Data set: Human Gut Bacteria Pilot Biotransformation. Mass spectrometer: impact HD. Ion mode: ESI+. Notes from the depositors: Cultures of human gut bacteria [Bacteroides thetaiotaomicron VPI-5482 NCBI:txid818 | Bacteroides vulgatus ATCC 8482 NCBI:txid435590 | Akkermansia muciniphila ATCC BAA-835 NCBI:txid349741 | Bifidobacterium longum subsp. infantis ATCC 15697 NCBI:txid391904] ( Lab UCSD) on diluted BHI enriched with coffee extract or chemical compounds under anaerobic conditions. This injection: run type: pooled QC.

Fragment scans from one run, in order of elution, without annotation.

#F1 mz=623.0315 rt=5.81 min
# faint
331.9382 / 351.9467 / 393.9592 / 413.9641 / 415.9613 / 455.9806 / 457.9715 / 541.0059 / 559.0140
# moderate
475.9882 / 477.9832 / 558.0162
# intense
540.0034 / 623.0324

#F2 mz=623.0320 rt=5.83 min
# faint
228.9598 / 331.9354 / 353.9417 / 393.9619 / 413.9662 / 415.9612 / 455.9805 / 457.9788 / 541.0019
# moderate
475.9867 / 477.9818 / 558.0120
# intense
540.0043 / 623.0322

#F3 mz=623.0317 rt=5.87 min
# faint
125.9510 / 228.9609 / 289.9262 / 331.9372 / 393.9613 / 413.9687 / 415.9630 / 455.9792 / 541.0049
# moderate
475.9868 / 477.9817 / 558.0168
# intense
540.0029 / 623.0298

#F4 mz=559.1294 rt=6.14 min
# faint
64.9207 / 80.8949 / 104.9469 / 128.9146 / 184.8566 / 223.0389 / 225.0331 / 266.8688 / 286.9951 / 299.0468 / 301.0401 / 357.0591
# moderate
228.9595
# intense
559.1306

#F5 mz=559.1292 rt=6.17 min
# faint
184.8589 / 223.0397 / 224.0412 / 225.0224 / 227.0153 / 228.9584 / 286.9903 / 299.0403 / 301.0412 / 301.1939 / 355.0565 / 356.0554 / 357.0555
# intense
559.1290

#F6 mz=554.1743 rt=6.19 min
# moderate
184.8578 / 224.0392 / 225.0216 / 281.0296 / 285.9941 / 300.0448 / 301.0455 / 301.1941 / 356.0560 / 357.0551
# intense
223.0374 / 284.9928 / 299.0468 / 355.0562

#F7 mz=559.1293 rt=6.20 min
# faint
128.9136 / 184.8576 / 224.0388 / 228.9583 / 269.8439 / 284.9925 / 300.0506 / 301.1920 / 337.0937 / 346.7728 / 356.0580 / 357.0562 / 519.2563
# intense
559.1282

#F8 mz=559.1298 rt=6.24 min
# faint
104.9474 / 223.0390 / 225.0202 / 226.8502 / 228.9604 / 266.8737 / 301.0383 / 301.1903 / 346.7792 / 357.0641 / 519.2578 / 520.2606
# moderate
184.8581
# intense
559.1295

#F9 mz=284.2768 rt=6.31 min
# faint
83.0353 / 97.0528 / 102.0452 / 118.9314 / 227.1956
# intense
284.2755

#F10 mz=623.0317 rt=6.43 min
# faint
291.9220 / 331.9406 / 346.7747 / 393.9586 / 413.9705 / 415.9629 / 455.9805 / 478.9855 / 541.0086
# moderate
475.9901 / 477.9806 / 558.0145
# intense
540.0030 / 623.0311

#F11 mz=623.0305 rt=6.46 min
# faint
184.8592 / 245.9138 / 331.9413 / 351.9510 / 393.9612 / 413.9708 / 415.9619 / 455.9837 / 475.9857 / 541.0076
# moderate
477.9847 / 558.0112
# intense
540.0026 / 623.0316

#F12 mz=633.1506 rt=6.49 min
# faint
184.8584 / 185.8568 / 186.8598 / 228.9560 / 242.8260 / 284.7886 / 346.7730 / 347.7733 / 355.0558 / 356.0606 / 357.0573 / 631.4281 / 631.4918
# intense
633.1498

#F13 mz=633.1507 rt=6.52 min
# faint
184.8556 / 223.0395 / 225.0335 / 284.9937 / 286.9911 / 299.0454 / 300.0441 / 301.0437 / 346.7761 / 355.0567 / 357.0545 / 361.0114 / 631.4902
# intense
633.1508

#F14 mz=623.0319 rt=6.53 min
# faint
184.8598 / 331.9398 / 351.9463 / 355.0614 / 393.9616 / 413.9731 / 415.9637 / 455.9839 / 540.9997
# moderate
475.9866 / 477.9847 / 558.0140
# intense
540.0027 / 623.0333

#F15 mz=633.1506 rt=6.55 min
# faint
184.8592 / 223.0387 / 224.0410 / 225.0140 / 285.9918 / 299.0486 / 301.0436 / 329.2288 / 346.7774 / 355.0557 / 356.0570 / 357.0576 / 361.0161
# intense
633.1518

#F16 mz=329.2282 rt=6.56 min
# faint
104.9474 / 182.8645 / 185.8607 / 186.8583 / 327.3603 / 329.2311
# intense
184.8588

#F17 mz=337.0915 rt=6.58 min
# moderate
124.9812 / 335.1675
# intense
104.9470 / 184.8591

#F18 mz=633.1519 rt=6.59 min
# faint
184.8587 / 223.0409 / 225.0237 / 286.9905 / 300.0430 / 337.0886 / 346.7758 / 355.0491 / 356.0552 / 357.0540 / 359.0206 / 631.4757
# moderate
329.2262
# intense
633.1500

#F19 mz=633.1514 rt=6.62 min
# faint
123.0013 / 184.8596 / 285.9894 / 299.0414 / 308.8643 / 329.2284 / 346.7750 / 347.7750 / 356.0506 / 357.0555 / 361.0161 / 428.7877 / 630.5206
# intense
633.1516

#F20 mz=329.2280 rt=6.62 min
# faint
80.8970 / 104.9470 / 185.8600 / 186.9663 / 202.8676 / 289.1364 / 327.3694 / 329.2321
# intense
184.8584

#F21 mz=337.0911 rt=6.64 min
# moderate
90.9225 / 172.9462 / 173.0436 / 186.9628 / 256.2438 / 308.0731 / 335.1684
# intense
104.9473 / 184.8582

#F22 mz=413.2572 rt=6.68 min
# faint
104.9488 / 170.9712 / 175.0030 / 185.8600 / 279.1334 / 302.1244 / 330.2300
# moderate
184.8593 / 188.9879 / 329.2295
# intense
301.1246 / 413.2568

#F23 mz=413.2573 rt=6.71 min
# faint
104.9458 / 122.9995 / 182.8667 / 209.0523 / 281.0736 / 302.1250 / 329.2267
# moderate
184.8575 / 188.9852 / 301.1254
# intense
413.2581

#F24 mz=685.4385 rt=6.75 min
# faint
104.9487 / 184.8584 / 284.7968 / 346.7753 / 366.8027 / 446.6990 / 519.2563 / 520.2532 / 609.3879
# intense
685.4361

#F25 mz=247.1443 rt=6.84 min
# faint
104.9465 / 107.9236 / 165.0825 / 166.9755 / 186.8558
# moderate
148.0493 / 184.8590
# intense
124.0460

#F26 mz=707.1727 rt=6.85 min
# faint
80.8968 / 184.8587 / 284.7911 / 346.7778 / 356.0562 / 357.0568 / 446.7118 / 495.2697 / 551.3219 / 607.3945 / 608.4019 / 663.4535 / 664.4589
# intense
707.1714

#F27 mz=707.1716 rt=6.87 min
# faint
184.8593 / 299.0385 / 355.0553 / 356.0577 / 357.0565 / 359.0194 / 361.0139 / 446.7095 / 495.2640 / 551.3275 / 552.3292 / 607.3936 / 664.4607
# intense
707.1716

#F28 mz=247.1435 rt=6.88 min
# faint
82.8931 / 104.9490 / 107.9218 / 165.0822 / 166.9736 / 184.8583 / 185.8570
# moderate
148.0508
# intense
124.0455

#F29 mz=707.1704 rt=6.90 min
# faint
184.8593 / 284.7959 / 285.7943 / 302.8003 / 346.7776 / 356.0660 / 357.0544 / 495.2566 / 551.3286 / 552.3256 / 607.3924 / 608.3976 / 663.4521
# intense
707.1716

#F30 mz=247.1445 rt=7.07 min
# faint
80.8963 / 83.0110 / 104.9480 / 125.0507 / 166.9732 / 185.8600
# moderate
148.0515 / 184.8578
# intense
124.0451

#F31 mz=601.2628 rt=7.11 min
# faint
104.9481 / 137.0185 / 175.0095 / 186.9648 / 266.8716 / 284.7959 / 346.7750 / 347.7782 / 521.2656 / 599.4544 / 599.4928
# moderate
184.8589 / 520.2605
# intense
519.2582

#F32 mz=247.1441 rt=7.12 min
# faint
107.0153 / 107.9225 / 125.0499 / 185.8561
# moderate
104.9465 / 148.0504 / 184.8584
# intense
124.0462

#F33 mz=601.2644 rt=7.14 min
# faint
104.9464 / 184.8599 / 186.9667 / 196.9643 / 237.0848 / 242.8270 / 268.9716 / 284.8094 / 337.0906 / 346.7845 / 521.2751 / 599.4550
# moderate
520.2593
# intense
519.2562

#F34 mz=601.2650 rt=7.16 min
# faint
104.9465 / 226.8551 / 242.8270 / 266.8770 / 284.7998 / 329.1473 / 346.7798 / 521.2606 / 561.9113 / 598.5130 / 599.4990
# moderate
184.8579 / 520.2635
# intense
519.2568

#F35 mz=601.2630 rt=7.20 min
# faint
64.9243 / 104.9461 / 107.9231 / 175.0035 / 184.8596 / 346.7756 / 521.2606 / 543.4588 / 599.5316
# moderate
520.2621
# intense
519.2557

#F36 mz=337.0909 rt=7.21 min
# faint
186.9613 / 335.2050
# moderate
175.0018 / 184.8597 / 196.9653 / 277.1187 / 308.0752
# intense
104.9471

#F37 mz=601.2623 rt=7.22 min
# faint
104.9471 / 176.0341 / 184.8575 / 186.9631 / 255.1022 / 266.8682 / 284.7924 / 346.7772 / 393.2866 / 521.2681 / 599.4573 / 599.5070
# moderate
520.2598
# intense
519.2571

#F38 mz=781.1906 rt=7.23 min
# faint
132.9469 / 184.8596 / 268.9792 / 295.1348 / 299.0386 / 346.7771 / 357.0542 / 366.8084 / 372.0886 / 519.2546 / 587.5464 / 741.3489 / 779.4056
# intense
781.1909

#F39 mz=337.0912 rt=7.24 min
# faint
90.9305 / 107.9208 / 193.0575 / 277.1221 / 279.1353 / 335.2053
# moderate
175.0016 / 184.8575 / 308.0765
# intense
104.9469

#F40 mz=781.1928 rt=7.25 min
# faint
104.9466 / 175.0020 / 184.8601 / 211.0650 / 224.8561 / 268.9795 / 284.7956 / 299.0453 / 346.7768 / 404.7408 / 446.7230 / 519.2580 / 587.5375
# intense
781.1907

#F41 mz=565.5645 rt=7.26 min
# faint
104.9473 / 189.0213 / 204.8892 / 284.7969 / 309.3087 / 318.9049
# moderate
281.2712 / 283.2660 / 299.2874 / 311.2970 / 327.3189
# intense
184.8578 / 282.2596 / 310.2950

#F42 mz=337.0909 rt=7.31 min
# faint
253.0812 / 263.1416 / 335.2464
# moderate
186.9659 / 277.1205 / 308.0707 / 335.1726
# intense
104.9473 / 175.0024 / 184.8583

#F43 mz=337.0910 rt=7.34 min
# faint
171.0675 / 172.9467 / 176.0337 / 186.9657 / 279.1393 / 308.0705
# moderate
175.0024 / 184.8570 / 279.1035 / 335.1719
# intense
104.9467

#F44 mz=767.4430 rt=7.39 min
# faint
102.0811 / 160.9835 / 184.8575 / 186.9642 / 268.9754 / 277.0830 / 284.7993 / 519.2568 / 520.2638 / 685.3748 / 702.4247
# moderate
686.4396 / 687.4496
# intense
685.4391

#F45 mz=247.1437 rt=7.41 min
# faint
80.8962 / 104.9490 / 107.0161 / 125.0502 / 149.0538 / 165.0803 / 166.9748 / 189.0841
# moderate
148.0497 / 184.8569
# intense
124.0469

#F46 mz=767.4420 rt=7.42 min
# faint
102.0819 / 104.9475 / 179.0357 / 184.8579 / 186.9662 / 244.9344 / 268.9730 / 346.7691 / 519.2574 / 520.2702 / 687.4432 / 688.4424
# intense
685.4363 / 686.4413

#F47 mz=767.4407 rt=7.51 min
# faint
104.9455 / 186.9634 / 284.7951 / 366.8089 / 519.2540 / 520.2650 / 683.2697 / 688.4545 / 765.4308
# moderate
686.4410 / 687.4481
# intense
685.4379

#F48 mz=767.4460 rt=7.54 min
# faint
102.0820 / 104.9475 / 123.0014 / 175.0033 / 184.8603 / 231.0380 / 268.9838 / 366.8046 / 519.2560 / 520.2635 / 687.4479 / 765.4144
# moderate
686.4437
# intense
685.4395

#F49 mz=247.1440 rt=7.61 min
# faint
80.8956 / 107.9250 / 165.0805 / 166.9761 / 184.8615 / 189.0816
# moderate
104.9468 / 148.0502
# intense
124.0457

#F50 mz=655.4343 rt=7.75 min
# faint
104.9478 / 184.8591 / 186.9626 / 255.1095 / 417.2320 / 443.2887 / 446.2696 / 462.2936 / 478.3066 / 519.2659
# moderate
445.2640 / 461.2919
# intense
460.2888 / 655.4367

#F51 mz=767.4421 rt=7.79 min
# faint
102.0808 / 123.0017 / 132.9460 / 186.9666 / 237.0853 / 244.9324 / 268.9766 / 437.1859 / 519.2606 / 687.4432 / 765.4274 / 765.4891
# intense
685.4374 / 686.4401

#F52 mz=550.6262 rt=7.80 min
# faint
104.9467 / 123.0000 / 132.9484 / 175.0016 / 181.0493 / 184.8571 / 203.0025 / 244.9302 / 281.1172 / 298.3307 / 299.3334 / 307.1322 / 548.6217
# intense
550.6255

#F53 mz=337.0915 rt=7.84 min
# faint
162.8658 / 165.0529 / 171.0646 / 176.0310 / 308.0732 / 335.1313
# moderate
80.8980 / 172.9479 / 173.0462 / 335.1653 / 335.2047
# intense
104.9481 / 175.0012

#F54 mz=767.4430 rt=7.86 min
# faint
102.0812 / 104.9454 / 186.9636 / 193.0545 / 244.9320 / 268.9793 / 519.2501 / 520.2650 / 608.4197 / 687.4461 / 688.4516
# moderate
686.4423
# intense
685.4356

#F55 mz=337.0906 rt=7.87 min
# faint
90.9279 / 172.9868 / 176.0367 / 176.9804 / 209.0510 / 257.0526 / 277.1240 / 283.0740 / 335.1695
# moderate
172.9489 / 184.8574 / 186.9653
# intense
104.9466 / 175.0021

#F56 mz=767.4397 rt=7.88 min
# faint
102.0820 / 104.9448 / 184.8564 / 186.9674 / 268.9758 / 519.2568 / 520.2634 / 608.4227 / 687.4453 / 765.4175
# moderate
686.4398
# intense
685.4354

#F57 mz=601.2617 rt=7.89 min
# faint
104.9462 / 132.9472 / 184.8586 / 186.9639 / 268.9771 / 311.1317 / 337.0905 / 521.2726 / 579.9226 / 599.5316
# moderate
520.2598
# intense
519.2551

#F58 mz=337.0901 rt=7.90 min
# moderate
80.8976 / 172.9466 / 176.0354 / 186.9638 / 193.0117 / 221.0876 / 279.1373 / 335.1669 / 335.2003
# intense
104.9483 / 175.0006

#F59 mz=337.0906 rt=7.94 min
# faint
146.9646 / 277.1211 / 308.0772 / 335.1475
# moderate
71.9278 / 172.9497 / 176.0333 / 184.8578 / 186.9651 / 254.9618 / 335.2083 / 337.0894
# intense
104.9472 / 175.0013

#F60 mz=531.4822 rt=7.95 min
# faint
104.9462 / 122.9993 / 175.0016 / 186.9628 / 235.9657 / 269.1393 / 337.0817 / 365.0061 / 365.1243 / 389.1366 / 529.2773 / 529.4156 / 529.4580
# intense
531.4808
